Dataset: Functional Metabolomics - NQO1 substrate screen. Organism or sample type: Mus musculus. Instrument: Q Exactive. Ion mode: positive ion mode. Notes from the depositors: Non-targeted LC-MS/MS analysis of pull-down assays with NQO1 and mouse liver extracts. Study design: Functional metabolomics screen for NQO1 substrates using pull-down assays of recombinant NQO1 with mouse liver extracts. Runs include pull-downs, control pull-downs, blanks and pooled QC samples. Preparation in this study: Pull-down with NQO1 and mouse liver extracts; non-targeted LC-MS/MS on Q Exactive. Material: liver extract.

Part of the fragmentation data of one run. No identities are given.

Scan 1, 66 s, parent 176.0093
76.9986 (2), 86.0038 (2), 97.9947 (6), 107.0001 (69), 116.0054 (100), 125.0108 (5), 134.9789 (3), 137.0018 (10), 146.0072 (11)

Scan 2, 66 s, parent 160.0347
55.0547 (2), 56.9654 (2), 60.0812 (5), 63.9981 (3), 76.9987 (3), 79.0215 (71), 80.0208 (18), 80.0249 (65), 81.0173 (97), 82.0206 (64), 86.0036 (7), 97.9948 (12), 101.0597 (8), 107.0001 (71), 107.9976 (11), 108.9955 (5), 113.9639 (16), 116.0054 (100), 117.0031 (15), 118.0019 (3), 125.0106 (5), 131.9738 (2)

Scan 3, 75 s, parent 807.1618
91.8896 (4), 99.0557 (4), 130.0325 (6), 130.0876 (4), 136.0621 (54), 142.0859 (7), 147.0224 (21), 151.9838 (15), 159.0588 (34), 184.0974 (10), 259.1123 (8), 278.0633 (39), 293.0993 (5), 341.0911 (6), 348.0710 (15), 380.1315 (100), 471.1201 (4), 516.0887 (4)

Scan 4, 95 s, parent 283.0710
83.1088 (1), 89.0599 (3), 101.0030 (1), 133.0867 (1), 146.0603 (5), 152.0323 (8), 154.0838 (5), 188.0709 (19), 197.8316 (1), 205.0970 (2), 238.1062 (2), 241.9849 (2), 265.0083 (2), 265.1156 (3), 281.0752 (5), 283.0703 (100)

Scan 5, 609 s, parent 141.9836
56.9654 (13), 59.9308 (10), 60.0450 (6), 67.9935 (8), 76.9986 (49), 77.9966 (34), 79.0215 (11), 81.0176 (5), 86.0038 (81), 87.0017 (61), 89.0083 (31), 95.0089 (13), 98.0135 (53), 100.9569 (18), 101.0033 (57), 107.0186 (16), 109.0198 (14), 109.1095 (4), 110.0178 (10), 118.9676 (100), 141.9834 (9)

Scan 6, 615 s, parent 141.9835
51.0529 (3), 56.9653 (8), 59.9309 (10), 60.0449 (3), 67.9933 (6), 76.9985 (55), 77.9964 (31), 79.0214 (8), 80.0026 (4), 86.0037 (79), 87.0016 (59), 89.0083 (29), 95.0088 (18), 96.0069 (5), 98.0135 (54), 100.0147 (4), 100.9566 (20), 101.0032 (63), 107.0182 (9), 109.0195 (7), 109.1324 (4), 110.0174 (14), 118.9675 (100), 128.9629 (5), 141.9837 (14)

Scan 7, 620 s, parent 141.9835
56.9654 (8), 59.9308 (13), 70.0655 (4), 76.0342 (4), 76.9986 (45), 77.9966 (19), 78.0005 (4), 79.0213 (9), 86.0038 (48), 87.0017 (41), 89.0082 (24), 95.0091 (14), 96.0067 (10), 98.0135 (50), 100.0148 (4), 100.9570 (22), 101.0033 (52), 107.0182 (5), 108.9937 (3), 109.0195 (7), 110.0175 (10), 118.9675 (100), 141.9836 (9)

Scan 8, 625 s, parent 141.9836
56.9653 (11), 59.9308 (18), 66.0664 (3), 67.9934 (6), 76.9986 (33), 77.9965 (24), 79.0216 (9), 80.0034 (3), 81.0173 (3), 86.0038 (57), 87.0017 (36), 89.0085 (20), 95.0088 (4), 98.0134 (34), 100.0142 (6), 100.9569 (29), 101.0033 (48), 107.0188 (4), 109.0198 (12), 110.0177 (11), 114.0914 (5), 118.9675 (100), 141.9834 (11)

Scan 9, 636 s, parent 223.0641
78.8749 (9), 80.8978 (9), 81.0701 (8), 96.9720 (25), 112.9669 (36), 140.9616 (68), 141.9830 (10), 149.0238 (26), 158.9722 (31), 176.9808 (21), 199.9965 (35), 203.9597 (9), 209.0123 (29), 214.0580 (8), 223.0641 (100)

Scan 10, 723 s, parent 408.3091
81.0187 (98), 94.0265 (32), 95.0341 (6), 108.0422 (10), 122.0579 (7), 136.0733 (10), 137.0813 (2), 138.0531 (2), 150.0890 (15), 164.1047 (15), 178.1206 (18), 192.1359 (11), 206.1156 (3), 206.1518 (18), 220.1670 (4), 221.1752 (29), 222.1832 (2), 236.1618 (10), 248.1617 (4), 250.1514 (3), 250.1781 (100), 266.1729 (30), 283.0709 (4), 362.3069 (3), 406.2940 (3)

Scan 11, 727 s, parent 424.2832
50.9107 (4), 59.9001 (5), 64.0172 (5), 93.0204 (5), 96.9925 (33), 209.1226 (6), 237.1500 (16), 266.1516 (9), 383.2230 (100)

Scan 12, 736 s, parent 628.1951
73.0472 (54), 91.0575 (55), 149.0458 (12), 154.8059 (5), 167.0555 (10), 223.0639 (59), 225.0434 (31), 249.7305 (5), 268.9788 (7), 281.0522 (13), 285.0099 (56), 297.0815 (6), 299.0615 (34), 330.6996 (5), 355.0705 (100), 359.0296 (13), 371.1021 (38), 373.0849 (5), 429.0841 (7), 585.2636 (6)

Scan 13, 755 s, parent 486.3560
54.0398 (6), 262.1052 (5), 281.2900 (4), 283.0715 (28), 374.2309 (22), 486.3555 (100)

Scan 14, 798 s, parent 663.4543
50.0212 (3), 55.0296 (4), 57.0704 (54), 89.0647 (3), 137.0917 (4), 147.1176 (4), 151.8435 (4), 189.1948 (4), 251.0456 (6), 285.2528 (4), 307.1097 (5), 327.0792 (45), 383.1417 (70), 439.2038 (88), 495.2658 (100), 541.4379 (5), 551.3279 (31), 573.8588 (4), 607.3916 (14)

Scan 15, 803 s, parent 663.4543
55.0295 (5), 57.0706 (41), 132.0674 (7), 134.1668 (5), 147.1182 (6), 327.0796 (32), 383.1424 (48), 424.0581 (6), 439.2028 (59), 495.2663 (100), 551.3320 (32), 589.2385 (6), 607.3889 (18)

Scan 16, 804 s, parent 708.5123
55.0295 (4), 57.0704 (33), 96.9220 (5), 111.9552 (4), 119.8548 (5), 212.1579 (5), 219.0578 (5), 232.8963 (7), 293.7907 (5), 327.0787 (17), 383.1414 (42), 439.2049 (58), 495.2668 (100), 518.6517 (6), 551.3307 (30), 607.3939 (35), 663.4558 (7), 696.2272 (6)

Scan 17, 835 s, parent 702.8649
90.9768 (47), 91.8879 (3), 158.9643 (56), 226.9518 (100), 294.9405 (3), 362.9265 (10), 430.9149 (2)

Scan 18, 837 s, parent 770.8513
90.9768 (45), 158.9643 (60), 226.9517 (100), 294.9389 (2), 362.9266 (12), 430.9124 (4)

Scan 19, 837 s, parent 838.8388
90.9768 (36), 91.8881 (4), 158.9643 (52), 226.9518 (100), 294.9398 (3), 362.9256 (13), 430.9158 (9)

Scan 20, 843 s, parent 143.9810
56.9653 (13), 61.0078 (6), 61.9282 (4), 70.0130 (61), 71.0109 (4), 79.0181 (100), 80.0161 (7), 82.0227 (6), 88.0233 (21), 91.0279 (17), 100.0332 (2), 102.0340 (2), 102.9544 (7), 120.9650 (25), 143.9805 (3)

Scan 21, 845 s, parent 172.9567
80.9929 (2), 86.0967 (4), 90.9033 (12), 98.9842 (4), 99.0033 (9), 100.0244 (6), 100.1122 (6), 104.0088 (5), 113.9637 (2), 117.9695 (3), 122.0194 (57), 128.1435 (5), 131.9299 (25), 132.0037 (49), 141.0323 (2), 145.0355 (4), 149.9406 (22), 150.0143 (100), 172.9565 (3)

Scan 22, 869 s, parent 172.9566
80.9929 (2), 90.9034 (6), 99.0033 (10), 104.0087 (6), 113.9638 (7), 122.0193 (61), 130.9666 (2), 131.9299 (16), 131.9663 (3), 132.0037 (53), 145.0353 (3), 148.9770 (2), 149.9406 (13), 149.9811 (3), 150.0143 (100)

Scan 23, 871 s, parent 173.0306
80.9930 (2), 90.9035 (5), 99.0034 (9), 104.0088 (5), 113.9639 (7), 122.0194 (63), 130.9668 (3), 131.9300 (11), 132.0038 (54), 149.9407 (12), 149.9812 (3), 150.0144 (100), 173.0306 (5)

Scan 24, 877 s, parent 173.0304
90.9034 (3), 98.9843 (2), 99.0034 (7), 104.0087 (5), 113.9638 (8), 122.0194 (56), 130.9666 (3), 131.9300 (9), 131.9666 (2), 132.0037 (49), 148.9775 (3), 149.9407 (9), 149.9807 (3), 150.0143 (100), 173.0306 (3)
